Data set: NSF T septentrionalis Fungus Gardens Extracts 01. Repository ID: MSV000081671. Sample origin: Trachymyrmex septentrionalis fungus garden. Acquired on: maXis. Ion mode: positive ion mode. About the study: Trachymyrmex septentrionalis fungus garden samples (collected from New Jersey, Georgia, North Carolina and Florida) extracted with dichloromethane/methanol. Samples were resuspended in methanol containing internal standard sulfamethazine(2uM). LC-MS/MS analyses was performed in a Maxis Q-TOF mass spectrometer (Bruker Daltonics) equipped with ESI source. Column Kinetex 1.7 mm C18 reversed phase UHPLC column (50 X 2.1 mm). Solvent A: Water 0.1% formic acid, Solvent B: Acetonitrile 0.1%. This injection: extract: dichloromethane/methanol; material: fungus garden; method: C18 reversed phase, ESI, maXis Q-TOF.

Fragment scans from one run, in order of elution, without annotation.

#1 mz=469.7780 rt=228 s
• 175.1001 = 44
• 222.1380 = 51
• 240.1145 = 43
• 251.0866 = 39
• 257.1453 = 41
• 262.1259 = 43
• 272.1380 = 49
• 306.1438 = 80
• 323.2402 = 42
• 331.1713 = 41
• 394.1317 = 41
• 419.2296 = 43
• 447.2296 = 54
• 447.7483 = 100
• 448.2342 = 44

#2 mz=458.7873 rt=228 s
• 177.1156 = 49
• 195.1220 = 53
• 221.1421 = 63
• 241.1537 = 59
• 261.1340 = 60
• 262.1330 = 74
• 283.1744 = 100
• 305.1526 = 79
• 324.9421 = 51
• 343.1497 = 68
• 366.9970 = 54
• 380.0519 = 62
• 391.0036 = 54
• 397.9205 = 76
• 423.0366 = 53
• 429.2836 = 52
• 435.2239 = 68
• 437.2458 = 58

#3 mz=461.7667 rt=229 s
• 177.1165 = 42
• 217.0821 = 57
• 225.0793 = 46
• 226.1260 = 44
• 279.0746 = 57
• 286.9500 = 51
• 298.0989 = 48
• 303.1472 = 59
• 330.6960 = 67
• 331.1736 = 100
• 333.9958 = 44
• 338.0784 = 45
• 343.1456 = 97
• 350.0261 = 52
• 351.1200 = 48
• 366.0097 = 47
• 424.1640 = 49
• 459.2337 = 81

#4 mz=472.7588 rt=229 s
• 190.0807 = 4
• 198.0624 = 5
• 229.1350 = 3
• 262.1351 = 4
• 313.2049 = 3
• 321.1380 = 7
• 372.9522 = 4
• 379.6815 = 5
• 391.1938 = 4
• 393.2065 = 8
• 401.1289 = 3
• 411.2472 = 4
• 437.2418 = 7
• 469.7531 = 54
• 470.2505 = 4
• 470.7531 = 4
• 471.1858 = 3
• 472.7557 = 100

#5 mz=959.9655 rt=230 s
• 219.1222 = 16
• 227.1361 = 17
• 264.1112 = 19
• 265.1671 = 24
• 354.1635 = 15
• 386.4665 = 19
• 395.9892 = 16
• 527.0239 = 19
• 532.3162 = 16
• 573.2006 = 15
• 581.1955 = 16
• 584.2113 = 16
• 632.0210 = 16
• 717.0984 = 15
• 859.0608 = 16
• 937.2000 = 16
• 957.9984 = 100
• 958.3708 = 17

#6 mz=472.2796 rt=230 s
• 219.0994 = 12
• 230.8563 = 14
• 243.1169 = 11
• 252.1305 = 14
• 264.0688 = 20
• 264.1466 = 16
• 315.1589 = 21
• 325.0334 = 15
• 331.2289 = 13
• 363.1306 = 12
• 365.1021 = 12
• 381.0544 = 11
• 392.1564 = 14
• 398.2599 = 12
• 413.2804 = 12
• 451.1129 = 12
• 469.2476 = 100
• 469.7469 = 19

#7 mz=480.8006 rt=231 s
• 177.1152 = 70
• 199.0953 = 30
• 221.1382 = 100
• 243.1178 = 43
• 245.0322 = 27
• 261.1366 = 36
• 305.2310 = 32
• 306.1566 = 58
• 344.8329 = 29
• 347.1557 = 32
• 347.1772 = 32
• 351.2087 = 28
• 375.2037 = 39
• 391.1924 = 61
• 399.2580 = 46
• 419.2215 = 47
• 436.2181 = 36
• 450.0015 = 26

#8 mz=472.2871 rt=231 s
• 177.1094 = 58
• 221.1341 = 45
• 252.1674 = 45
• 261.0256 = 75
• 283.0885 = 49
• 305.9124 = 47
• 317.0916 = 53
• 327.2000 = 49
• 336.1457 = 63
• 345.1229 = 100
• 359.1633 = 47
• 405.0160 = 47
• 413.2731 = 61
• 425.2345 = 46
• 429.1124 = 48
• 462.2669 = 59
• 463.2566 = 45
• 469.2433 = 54

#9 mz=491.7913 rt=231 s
• 177.1115 = 84
• 219.1064 = 41
• 221.1420 = 88
• 240.1125 = 45
• 305.1579 = 43
• 331.1729 = 48
• 349.1896 = 38
• 391.1890 = 99
• 435.2162 = 100
• 469.2477 = 84
• 481.2645 = 53

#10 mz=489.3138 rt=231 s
• 175.0957 = 46
• 177.1102 = 70
• 195.1251 = 37
• 199.1003 = 47
• 217.0692 = 40
• 220.1293 = 49
• 256.0583 = 40
• 303.1407 = 100
• 328.1750 = 55
• 331.1703 = 65
• 375.1928 = 63
• 381.1888 = 45
• 393.2158 = 48
• 435.2177 = 49
• 437.2334 = 94
• 463.2398 = 42
• 469.2523 = 76
• 479.2396 = 46

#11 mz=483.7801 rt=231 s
• 177.1152 = 60
• 195.1275 = 55
• 199.0995 = 93
• 221.1389 = 68
• 239.1468 = 86
• 267.1172 = 84
• 268.2027 = 51
• 270.1277 = 66
• 288.0591 = 56
• 299.0970 = 52
• 331.1716 = 74
• 345.1653 = 53
• 347.1360 = 64
• 347.1663 = 98
• 391.1914 = 50
• 419.2234 = 100
• 435.2223 = 69
• 436.2306 = 77

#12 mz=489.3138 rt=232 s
• 199.0941 = 67
• 221.1345 = 73
• 229.0523 = 49
• 263.0351 = 56
• 271.9960 = 64
• 284.1377 = 67
• 287.1528 = 61
• 303.1776 = 52
• 305.1529 = 85
• 307.1556 = 48
• 328.1681 = 54
• 347.1343 = 48
• 389.1548 = 50
• 391.1908 = 51
• 392.0449 = 51
• 419.2253 = 52
• 469.2506 = 85
• 469.7456 = 100

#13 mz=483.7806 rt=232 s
• 177.1118 = 89
• 188.0969 = 62
• 199.1059 = 46
• 217.0996 = 57
• 221.1525 = 47
• 264.1494 = 43
• 283.1743 = 70
• 287.1425 = 96
• 314.9284 = 54
• 324.9026 = 44
• 327.2108 = 79
• 347.1584 = 46
• 375.4493 = 54
• 393.1946 = 57
• 394.2245 = 47
• 404.0437 = 53
• 406.0928 = 68
• 419.2268 = 100

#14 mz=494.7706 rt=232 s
• 188.0527 = 2
• 199.0941 = 3
• 253.1298 = 3
• 287.1453 = 3
• 299.1048 = 2
• 303.1373 = 3
• 316.1531 = 2
• 345.1880 = 2
• 367.0909 = 2
• 391.2118 = 3
• 393.2109 = 3
• 437.2457 = 3
• 448.1096 = 2
• 463.2407 = 3
• 491.2638 = 3
• 491.7609 = 17
• 492.2646 = 11
• 494.7724 = 100

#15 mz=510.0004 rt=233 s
• 168.1122 = 28
• 177.1222 = 32
• 211.0642 = 39
• 311.1916 = 23
• 319.9332 = 27
• 321.1221 = 22
• 326.2241 = 22
• 337.1681 = 28
• 377.1508 = 26
• 395.4867 = 100
• 418.1713 = 31
• 419.2159 = 35
• 433.4874 = 30
• 442.4859 = 32
• 465.8213 = 53
• 481.2521 = 28
• 483.2840 = 25
• 491.2525 = 24

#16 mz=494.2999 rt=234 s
• 177.1143 = 26
• 203.1280 = 26
• 230.1629 = 27
• 262.1233 = 34
• 265.1662 = 24
• 278.0780 = 25
• 300.9236 = 20
• 335.0464 = 20
• 340.0689 = 20
• 341.1532 = 23
• 347.1677 = 22
• 349.8361 = 24
• 354.1346 = 21
• 368.7959 = 21
• 382.2572 = 20
• 394.1144 = 28
• 394.2111 = 63
• 491.2602 = 100

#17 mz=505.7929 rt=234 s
• 166.0851 = 46
• 177.1169 = 100
• 200.1281 = 48
• 219.1191 = 42
• 221.1403 = 47
• 239.1464 = 49
• 313.0650 = 53
• 331.1675 = 73
• 349.1826 = 49
• 391.1979 = 64
• 392.1919 = 70
• 405.0521 = 48
• 419.2264 = 75
• 435.2233 = 83
• 463.2494 = 59
• 482.2556 = 46

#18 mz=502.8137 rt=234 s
• 177.1123 = 61
• 177.1284 = 41
• 178.1228 = 62
• 179.0901 = 58
• 203.1246 = 40
• 210.1133 = 41
• 221.1357 = 100
• 239.1483 = 65
• 243.8626 = 36
• 256.0257 = 39
• 267.1895 = 40
• 295.0794 = 45
• 310.1954 = 36
• 327.1976 = 40
• 337.0996 = 55
• 340.2361 = 47
• 481.2561 = 46
• 500.2748 = 41

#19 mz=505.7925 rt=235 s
• 177.1142 = 40
• 184.1028 = 38
• 305.1615 = 35
• 309.1969 = 32
• 322.0884 = 37
• 325.2102 = 35
• 344.1249 = 32
• 379.0293 = 35
• 390.7235 = 44
• 419.2240 = 41
• 435.2200 = 100
• 458.1768 = 32
• 463.2511 = 82
• 478.2024 = 37
• 480.4753 = 49
• 482.2415 = 39
• 490.2368 = 37
• 503.2265 = 49

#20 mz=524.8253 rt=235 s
• 221.1355 = 100
• 240.0214 = 54
• 243.1262 = 65
• 340.1832 = 60
• 344.0177 = 78
• 349.1844 = 69
• 377.9638 = 65
• 404.1842 = 56
• 418.1566 = 67
• 419.2502 = 76
• 422.1397 = 83
• 439.1567 = 56
• 451.4902 = 56
• 451.9541 = 80
• 463.2540 = 72
• 505.0845 = 67
• 523.2241 = 73
• 523.2650 = 66

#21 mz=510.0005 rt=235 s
• 177.1179 = 58
• 179.0784 = 58
• 195.1082 = 59
• 201.1449 = 79
• 273.0967 = 69
• 290.9120 = 67
• 330.1706 = 73
• 365.1035 = 100
• 381.0946 = 69
• 386.1155 = 67
• 395.4862 = 80
• 398.0562 = 58
• 398.6613 = 85
• 424.4781 = 77
• 445.1010 = 99
• 448.2223 = 68
• 461.1639 = 60
• 480.3056 = 81

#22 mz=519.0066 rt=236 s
• 238.9710 = 5
• 362.9488 = 5
• 370.1947 = 5
• 393.9791 = 5
• 404.4909 = 11
• 423.2198 = 5
• 424.4643 = 5
• 432.9820 = 5
• 442.4864 = 12
• 451.4863 = 5
• 453.1865 = 4
• 453.9455 = 9
• 460.1530 = 4
• 498.4831 = 7
• 516.2817 = 100
• 516.7883 = 57
• 516.9162 = 5
• 517.2865 = 14

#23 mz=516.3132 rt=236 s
• 219.1287 = 57
• 331.1480 = 46
• 363.0472 = 52
• 367.1313 = 47
• 379.1745 = 51
• 380.9396 = 53
• 415.2463 = 50
• 421.0032 = 49
• 435.7495 = 47
• 442.4757 = 50
• 451.4926 = 68
• 474.9787 = 51
• 483.0561 = 53
• 498.4910 = 43
• 513.2554 = 62
• 513.2906 = 92
• 513.7615 = 100
• 514.2760 = 43

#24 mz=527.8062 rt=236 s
• 221.1351 = 100
• 224.0624 = 39
• 256.0578 = 42
• 279.0106 = 41
• 287.1505 = 79
• 293.1251 = 47
• 302.9606 = 42
• 303.1469 = 40
• 309.1903 = 42
• 320.0422 = 42
• 331.1686 = 91
• 376.7789 = 44
• 419.2277 = 66
• 420.2126 = 41
• 442.4796 = 54
• 481.2559 = 87
• 507.2733 = 78
• 525.2863 = 84

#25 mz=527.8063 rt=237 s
• 177.1102 = 59
• 211.1021 = 56
• 243.1236 = 59
• 245.1348 = 54
• 253.0591 = 100
• 283.1787 = 54
• 291.9581 = 57
• 321.0932 = 61
• 347.1144 = 53
• 349.1859 = 55
• 351.0946 = 59
• 366.0180 = 66
• 391.1987 = 63
• 424.4920 = 82
• 469.3861 = 55
• 481.3785 = 66
• 485.0637 = 66
• 507.2755 = 62

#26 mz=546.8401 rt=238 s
• 221.1389 = 100
• 232.9619 = 48
• 239.1488 = 39
• 265.1682 = 59
• 288.1578 = 41
• 319.0173 = 35
• 347.1711 = 39
• 349.1925 = 48
• 350.1995 = 42
• 354.1249 = 50
• 360.9409 = 41
• 378.4681 = 43
• 392.9799 = 35
• 393.2064 = 43
• 424.0288 = 40
• 453.1593 = 36
• 511.1470 = 47
• 523.2596 = 62

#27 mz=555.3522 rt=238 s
• 177.1109 = 100
• 188.1034 = 33
• 199.1234 = 26
• 217.1082 = 21
• 221.1369 = 71
• 222.1458 = 21
• 239.1578 = 24
• 265.1620 = 40
• 305.1598 = 28
• 309.1839 = 28
• 375.2003 = 34
• 395.0665 = 21
• 419.2264 = 24
• 437.2388 = 21
• 479.2458 = 20
• 507.2773 = 20
• 523.2681 = 35
• 551.3022 = 25

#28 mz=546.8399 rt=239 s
• 177.1117 = 100
• 188.0993 = 16
• 199.0945 = 16
• 207.0535 = 17
• 207.0945 = 20
• 219.1188 = 27
• 221.1396 = 48
• 239.1537 = 17
• 243.1159 = 23
• 265.1628 = 22
• 283.1728 = 29
• 305.1567 = 23
• 328.2035 = 22
• 353.2216 = 21
• 419.2199 = 17
• 435.2209 = 33
• 481.2706 = 18
• 525.2695 = 27

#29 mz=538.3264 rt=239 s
• 177.1098 = 100
• 203.1773 = 21
• 303.1220 = 30
• 311.1917 = 26
• 330.1785 = 23
• 337.1098 = 25
• 371.9025 = 24
• 380.8065 = 22
• 424.4802 = 68
• 440.1384 = 31
• 440.5287 = 24
• 441.0590 = 31
• 464.1886 = 26
• 479.2419 = 22
• 490.1275 = 22
• 517.2665 = 25
• 535.3063 = 22
• 535.7904 = 29

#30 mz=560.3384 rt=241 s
• 177.1128 = 50
• 194.0462 = 18
• 221.1413 = 17
• 239.1601 = 18
• 265.1672 = 17
• 316.6702 = 27
• 349.1634 = 22
• 402.7018 = 16
• 413.1530 = 18
• 417.0325 = 18
• 440.8744 = 16
• 463.1489 = 23
• 490.4435 = 18
• 507.9987 = 17
• 523.2639 = 26
• 540.6782 = 17
• 557.3012 = 100
• 557.7925 = 67

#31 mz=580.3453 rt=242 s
• 166.0905 = 43
• 177.1127 = 100
• 188.1038 = 53
• 199.0999 = 41
• 221.1369 = 63
• 287.1494 = 40
• 309.1890 = 47
• 331.1706 = 24
• 391.1901 = 29
• 394.2122 = 22
• 479.2415 = 26
• 507.2757 = 22
• 551.2974 = 28
• 567.3006 = 25
• 569.3110 = 52

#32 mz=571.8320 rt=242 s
• 177.1157 = 74
• 195.1255 = 47
• 213.1337 = 34
• 221.1361 = 42
• 265.1631 = 69
• 274.1356 = 33
• 310.1957 = 44
• 331.1721 = 100
• 351.0966 = 30
• 368.1933 = 33
• 391.1410 = 32
• 391.1870 = 29
• 407.0443 = 32
• 413.9776 = 30
• 435.2210 = 38
• 479.2355 = 34
• 536.1058 = 34
• 551.2975 = 49

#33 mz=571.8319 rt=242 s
• 177.1160 = 72
• 207.0516 = 41
• 213.1161 = 39
• 221.1373 = 100
• 247.1309 = 43
• 259.1143 = 41
• 261.1110 = 40
• 275.1552 = 62
• 304.1438 = 55
• 308.0151 = 41
• 349.1849 = 44
• 375.1989 = 81
• 387.0182 = 53
• 446.9292 = 43
• 475.0723 = 41
• 504.5021 = 41
• 523.2780 = 42
• 569.3159 = 63

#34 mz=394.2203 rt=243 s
• 180.0733 = 71
• 192.0867 = 86
• 207.1497 = 61
• 211.0380 = 70
• 216.0713 = 81
• 218.0999 = 60
• 248.1001 = 86
• 262.1242 = 72
• 277.0919 = 100
• 284.1353 = 74
• 298.0291 = 58
• 305.0865 = 62
• 347.1728 = 64
• 350.1682 = 73

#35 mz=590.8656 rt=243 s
• 177.1153 = 87
• 177.1449 = 18
• 188.1042 = 16
• 199.1211 = 17
• 219.1202 = 25
• 221.1368 = 100
• 265.1631 = 23
• 283.1777 = 30
• 287.1467 = 19
• 353.2122 = 43
• 415.2531 = 20
• 438.5123 = 18
• 468.5646 = 19
• 479.2467 = 26
• 485.3134 = 23
• 507.2723 = 24
• 551.3096 = 16
• 589.2769 = 20

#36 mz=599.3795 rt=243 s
• 177.1112 = 100
• 178.1153 = 23
• 188.1034 = 46
• 190.1234 = 36
• 199.1276 = 55
• 219.1207 = 27
• 221.1404 = 53
• 222.1429 = 21
• 243.1146 = 40
• 265.1660 = 38
• 287.1432 = 25
• 309.1909 = 48
• 328.2090 = 20
• 395.2268 = 22
• 463.2552 = 44
• 508.2794 = 21
• 525.2842 = 27
• 567.2992 = 24

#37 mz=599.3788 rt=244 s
• 177.1157 = 80
• 188.1035 = 74
• 210.1108 = 65
• 219.1292 = 88
• 221.1370 = 100
• 251.0793 = 37
• 265.1597 = 81
• 267.1759 = 58
• 283.1735 = 66
• 287.1447 = 63
• 331.1788 = 47
• 371.2299 = 37
• 385.9722 = 39
• 415.2541 = 60
• 457.2550 = 38
• 479.2479 = 53
• 525.2884 = 58
• 579.3110 = 50

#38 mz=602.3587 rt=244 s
• 166.0926 = 75
• 177.0757 = 42
• 188.1063 = 42
• 210.1215 = 88
• 221.1369 = 100
• 285.0818 = 37
• 309.1876 = 93
• 327.2008 = 57
• 376.2011 = 42
• 393.2096 = 51
• 397.2350 = 37
• 419.2354 = 47
• 479.2450 = 42
• 531.1964 = 38
• 567.3018 = 42
• 569.3057 = 35
• 600.2222 = 41

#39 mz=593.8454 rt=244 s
• 177.0892 = 45
• 177.1115 = 100
• 221.1387 = 82
• 303.1447 = 43
• 354.0766 = 43
• 354.8520 = 42
• 358.0787 = 44
• 419.2104 = 44
• 430.8901 = 55
• 433.0920 = 40
• 447.2787 = 40
• 479.2374 = 56
• 488.0515 = 49
• 498.9971 = 42
• 505.5703 = 41
• 530.5880 = 56
• 540.9639 = 49
• 574.3149 = 46

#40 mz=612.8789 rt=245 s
• 177.1102 = 94
• 179.1275 = 34
• 195.1185 = 35
• 199.1223 = 47
• 219.1230 = 39
• 221.1368 = 100
• 222.1443 = 30
• 223.1598 = 31
• 239.1465 = 42
• 287.1487 = 56
• 349.1936 = 31
• 355.2535 = 31
• 477.7154 = 31
• 479.1024 = 50
• 481.2290 = 33
• 567.2942 = 32
• 595.3328 = 46
• 611.3165 = 34

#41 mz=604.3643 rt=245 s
• 177.1086 = 76
• 199.1220 = 26
• 221.1374 = 45
• 265.1712 = 53
• 300.1047 = 34
• 323.0574 = 37
• 357.0160 = 26
• 383.1980 = 35
• 419.2296 = 35
• 423.8950 = 39
• 483.1255 = 32
• 499.1239 = 26
• 525.3055 = 28
• 559.5261 = 27
• 569.2952 = 27
• 601.3306 = 52
• 601.8320 = 100
• 602.3336 = 80

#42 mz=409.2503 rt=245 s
• 167.0813 = 94
• 203.9989 = 65
• 207.0693 = 83
• 233.0685 = 60
• 235.1222 = 69
• 240.1101 = 75
• 243.1144 = 73
• 245.0445 = 58
• 261.0672 = 66
• 277.0993 = 60
• 303.1052 = 58
• 326.1544 = 71
• 331.1754 = 84
• 347.1652 = 100
• 348.2030 = 69
• 352.2157 = 72
• 359.1005 = 66
• 380.1031 = 63

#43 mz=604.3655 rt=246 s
• 177.1131 = 65
• 188.1079 = 38
• 219.1268 = 54
• 221.1434 = 100
• 223.1532 = 53
• 283.1764 = 37
• 295.0212 = 29
• 296.9933 = 33
• 343.2282 = 28
• 379.1075 = 38
• 433.2181 = 31
• 436.0244 = 29
• 451.1129 = 31
• 469.1444 = 38
• 530.5807 = 30
• 541.2227 = 38
• 549.3022 = 30
• 602.3226 = 40

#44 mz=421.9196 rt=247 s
• 196.0823 = 56
• 218.1014 = 68
• 233.1356 = 65
• 240.1062 = 62
• 249.1134 = 52
• 278.1082 = 56
• 283.1220 = 68
• 287.1442 = 95
• 337.1864 = 49
• 347.1627 = 73
• 369.9140 = 59
• 376.1113 = 48
• 393.2097 = 100

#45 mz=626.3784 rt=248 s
• 188.1045 = 43
• 199.1254 = 97
• 219.1246 = 40
• 221.1427 = 86
• 245.0819 = 36
• 347.1896 = 59
• 392.8227 = 41
• 401.0924 = 33
• 413.8690 = 40
• 421.2885 = 31
• 435.0678 = 33
• 439.1084 = 34
• 551.3198 = 41
• 623.0408 = 79
• 623.1618 = 33
• 623.3418 = 100
• 623.8427 = 66
• 624.3497 = 45

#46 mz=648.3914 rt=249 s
• 168.1101 = 25
• 199.1258 = 55
• 217.1025 = 27
• 221.1398 = 100
• 225.0870 = 26
• 275.1813 = 34
• 291.0225 = 25
• 309.1960 = 25
• 345.1770 = 26
• 404.0952 = 26
• 450.6546 = 24
• 455.8778 = 27
• 570.9123 = 26
• 629.0742 = 24
• 633.1562 = 32
• 645.3538 = 58
• 645.8474 = 47
• 646.3444 = 47

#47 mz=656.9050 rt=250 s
• 177.1117 = 100
• 178.1151 = 21
• 195.0955 = 17
• 212.1062 = 16
• 219.1211 = 41
• 221.1424 = 35
• 241.1524 = 17
• 256.0270 = 19
• 259.1145 = 18
• 265.1642 = 41
• 283.1737 = 16
• 309.1893 = 40
• 338.0020 = 17
• 371.2381 = 19
• 378.0697 = 16
• 414.2498 = 20
• 450.5160 = 28
• 566.4816 = 18

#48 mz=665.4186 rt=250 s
• 177.1122 = 100
• 188.1037 = 28
• 199.1255 = 44
• 221.1365 = 48
• 265.1615 = 22
• 283.1739 = 32
• 309.1936 = 37
• 327.1992 = 30
• 371.2304 = 29
• 396.9236 = 22
• 397.2445 = 26
• 415.2440 = 21
• 435.2182 = 37
• 441.2296 = 21
• 453.0215 = 20
• 463.2458 = 25
• 465.8979 = 20
• 572.9279 = 23

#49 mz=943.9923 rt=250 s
• 341.1245 = 11
• 348.9863 = 7
• 349.1043 = 9
• 365.1021 = 9
• 401.1671 = 10
• 433.4807 = 9
• 445.5158 = 7
• 461.1264 = 8
• 489.4903 = 7
• 500.9129 = 8
• 611.0001 = 8
• 673.5601 = 8
• 734.6807 = 7
• 788.2789 = 7
• 797.6718 = 8
• 881.2411 = 7
• 904.2007 = 8
• 943.9864 = 100

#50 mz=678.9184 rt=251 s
• 166.0893 = 11
• 177.1127 = 100
• 219.1234 = 33
• 221.1379 = 60
• 223.1483 = 12
• 239.1449 = 16
• 265.1635 = 27
• 267.1797 = 16
• 283.1712 = 16
• 309.1880 = 17
• 353.2194 = 17
• 371.2296 = 13
• 397.2366 = 16
• 415.2591 = 16
• 441.2641 = 11
• 479.2476 = 11
• 573.3432 = 11
• 657.3493 = 11

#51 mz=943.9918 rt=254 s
• 236.1799 = 10
• 311.0634 = 13
• 330.7637 = 11
• 337.9440 = 15
• 387.9421 = 9
• 395.4861 = 11
• 400.9524 = 9
• 408.9185 = 12
• 410.1119 = 13
• 424.4664 = 17
• 643.2781 = 12
• 677.9831 = 14
• 685.1804 = 10
• 687.0893 = 10
• 790.9616 = 10
• 868.1417 = 10
• 902.0182 = 9
• 943.9972 = 100

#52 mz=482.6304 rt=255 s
• 188.0943 = 50
• 219.1197 = 54
• 262.1293 = 93
• 287.1532 = 61
• 304.1415 = 47
• 309.1953 = 72
• 334.1560 = 53
• 349.1898 = 81
• 371.2272 = 100
• 375.1982 = 73
• 389.1391 = 63
• 391.1994 = 57
• 413.1861 = 58
• 435.2239 = 53
• 437.2475 = 95
• 448.2215 = 88
• 463.2477 = 65
• 480.2634 = 67

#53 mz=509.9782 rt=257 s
• 177.1136 = 64
• 287.1419 = 52
• 303.1388 = 62
• 309.1945 = 48
• 349.1839 = 100
• 424.4863 = 52
• 481.2603 = 92
• 508.1858 = 49

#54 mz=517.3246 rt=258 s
• 177.1156 = 57
• 188.1045 = 100
• 195.1230 = 49
• 221.1369 = 54
• 327.1983 = 52
• 368.3516 = 48
• 377.4641 = 66
• 433.4764 = 42
• 437.2383 = 56
• 481.2668 = 43
• 482.2603 = 54
• 498.4976 = 66

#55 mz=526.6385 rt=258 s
• 174.0766 = 40
• 177.1158 = 100
• 219.1203 = 48
• 221.1409 = 99
• 261.1305 = 54
• 305.1571 = 37
• 327.1982 = 37
• 349.1854 = 48
• 393.2112 = 87
• 437.2368 = 45
• 481.2668 = 55
• 482.2599 = 57
• 511.2699 = 43

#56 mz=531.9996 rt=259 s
• 177.1112 = 41
• 289.1591 = 37
• 350.1855 = 45
• 393.2107 = 48
• 394.2086 = 39
• 479.2286 = 35
• 480.4859 = 39
• 481.2612 = 100
• 525.2913 = 87
• 528.6223 = 43
• 530.1868 = 40

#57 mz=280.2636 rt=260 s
• 178.1239 = 9
• 190.0824 = 11
• 203.1109 = 7
• 204.1028 = 11
• 207.0783 = 13
• 217.0810 = 14
• 224.9141 = 7
• 227.0988 = 12
• 238.0547 = 12
• 263.9041 = 9
• 280.2611 = 100

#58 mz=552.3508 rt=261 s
• 221.1342 = 68
• 305.1557 = 100
• 349.1821 = 44
• 375.1946 = 45
• 435.2182 = 43
• 481.2593 = 60
• 507.2796 = 36

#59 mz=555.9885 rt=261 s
• 177.1111 = 100
• 221.1377 = 53
• 265.1610 = 37
• 327.2080 = 39
• 349.1785 = 59
• 393.2083 = 84
• 437.2325 = 92
• 438.2352 = 39
• 479.2500 = 47
• 481.2598 = 54

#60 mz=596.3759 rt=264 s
• 166.0907 = 26
• 177.1123 = 100
• 188.1049 = 44
• 221.1366 = 58
• 347.1688 = 27
• 349.1807 = 33
• 393.2125 = 30
• 415.2552 = 29
• 418.2855 = 32
• 419.2208 = 26
• 435.2259 = 36
• 437.2362 = 38
• 523.2714 = 29
• 525.2870 = 48
• 570.3179 = 24
